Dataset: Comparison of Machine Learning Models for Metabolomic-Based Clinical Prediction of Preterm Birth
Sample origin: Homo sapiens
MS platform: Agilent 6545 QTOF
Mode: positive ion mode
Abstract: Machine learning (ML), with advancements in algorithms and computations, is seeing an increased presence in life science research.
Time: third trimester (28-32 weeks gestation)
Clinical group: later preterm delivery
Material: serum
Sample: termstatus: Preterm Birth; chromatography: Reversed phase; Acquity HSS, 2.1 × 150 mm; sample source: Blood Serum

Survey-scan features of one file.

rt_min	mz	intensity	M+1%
7.36	139.041	8.6e2	-
7.36	258.101	6.4e2	-
7.37	159.554	3.6e3	19
7.37	226.052	2.8e3	13
7.37	277.139	2.6e3	16
7.37	90.507	2.0e3	-
7.37	84.959	1.4e3	-
7.37	90.976	1.4e3	-
7.37	319.068	1.2e3	-
7.37	355.211	1.2e3	-
7.37	259.128	1.1e3	-
7.37	329.097	1.0e3	-
7.37	391.067	8.7e2	-
7.37	340.179	8.0e2	-
7.37	245.051	7.7e2	-
7.37	153.554	7.0e2	-
7.37	407.173	6.2e2	-
7.37	173.049	5.9e2	-
7.37	231.097	5.9e2	-
7.38	355.143	4.3e3	19
7.38	125.986	3.1e3	-
7.38	169.054	2.4e3	-
7.38	141.958	2.3e3	-
7.38	210.080	2.2e3	-
7.38	390.249	1.8e3	21
7.38	243.055	1.6e3	-
7.38	267.079	1.4e3	-
7.38	288.921	1.1e3	-
7.38	220.935	1.1e3	-
7.38	215.060	8.7e2	-
7.38	214.918	8.5e2	-
7.38	256.085	7.2e2	-
7.38	305.028	7.1e2	-
7.38	237.041	5.9e2	-
7.38	269.079	5.9e2	-
7.38	271.050	1.8e3	-
7.38	216.097	1.8e3	-
7.38	69.994	9.3e2	-
7.38	177.007	7.0e2	-
7.38	175.071	6.4e2	-
